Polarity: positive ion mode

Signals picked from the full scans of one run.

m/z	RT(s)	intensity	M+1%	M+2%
779.360	170	8.7e3	-	-
556.402	170	8.5e3	-	-
778.552	170	8.2e3	60	-
463.275	170	5.6e3	38	-
973.438	170	5.2e3	-	-
231.910	170	5.0e3	-	-
640.084	170	4.7e3	-	-
645.466	170	4.4e3	-	-
459.280	170	4.3e3	-	-
786.350	170	4.0e3	-	-
573.804	170	3.4e3	96	-
553.398	170	3.0e3	-	-
655.626	170	2.9e3	-	-
972.943	170	2.7e3	-	-
639.887	170	2.6e3	-	-
686.007	170	2.4e3	140	-
779.157	170	1.5e4	-	-
556.830	170	1.2e4	-	-
649.635	170	1.2e4	-	-
576.625	170	1.2e4	83	-
498.943	170	1.2e4	66	-
740.248	170	9.7e3	62	-
556.974	170	8.7e3	-	-
529.332	170	6.6e3	-	-
747.909	170	5.8e3	78	-
973.190	170	5.1e3	89	-
487.230	170	4.3e3	-	-
732.261	170	4.2e3	71	-
557.117	170	4.2e3	-	-
786.544	170	4.1e3	-	-
487.351	170	3.7e3	-	-
574.055	170	3.6e3	40	-
786.747	170	3.5e3	-	-
774.354	170	3.0e3	-	-
864.425	170	2.9e3	82	-
494.171	170	2.9e3	-	-
655.461	170	2.9e3	82	-
774.557	170	2.8e3	-	-
506.486	170	2.8e3	70	-
589.271	170	2.7e3	106	-
973.939	170	2.7e3	-	-
717.657	170	2.7e3	-	-
645.799	170	2.5e3	-	-
620.952	170	2.5e3	-	-
814.306	171	8.6e3	78	-
585.810	171	6.7e3	72	-
538.333	171	6.7e3	-	-
555.857	171	4.6e3	79	-
487.104	171	4.0e3	-	-
700.843	171	3.3e3	-	-
579.838	171	3.1e3	-	-
553.548	171	2.9e3	-	-
861.189	171	2.8e3	-	-
700.592	171	2.8e3	92	-
624.793	171	2.7e3	-	-
703.849	171	9.7e3	70	-
833.277	171	3.3e3	77	-
619.308	171	2.9e3	-	-
258.130	171	2.8e3	-	-
676.143	171	2.8e3	-	-
674.337	171	2.6e3	-	-
811.968	171	2.5e3	-	-
441.269	171	2.4e3	-	-
257.164	171	9.1e3	-	-
676.477	171	6.4e3	42	-
423.222	171	5.8e3	-	-
676.309	171	5.8e3	65	-
717.831	171	5.5e3	47	-
861.384	171	5.4e3	-	-
770.408	171	4.7e3	-	-
482.220	171	4.5e3	77	-
811.566	171	4.4e3	-	-
580.123	171	4.2e3	-	-
376.563	171	3.8e3	-	-
615.425	171	3.0e3	-	-
564.336	171	2.7e3	-	-
748.673	171	2.7e3	-	-
718.160	172	1.4e4	71	-
717.992	172	1.1e4	115	-
257.979	172	8.5e3	-	-
615.710	172	7.2e3	-	-
861.589	172	7.0e3	-	-
861.786	172	6.7e3	-	-
615.566	172	6.4e3	-	-
769.916	172	5.5e3	-	-
508.727	172	3.7e3	63	-
564.832	172	3.5e3	-	-
376.892	172	3.2e3	54	-
394.948	172	2.8e3	-	-
684.680	172	2.7e3	114	-
395.196	172	2.6e3	-	-
147.035	172	2.4e3	-	-
518.267	172	7.8e3	86	-
615.852	172	7.6e3	-	-
748.836	172	7.3e3	-	-
536.241	172	7.2e3	101	-
776.892	172	5.4e3	84	-
861.988	172	4.8e3	-	-
615.995	172	4.7e3	-	-
648.133	172	3.8e3	-	-
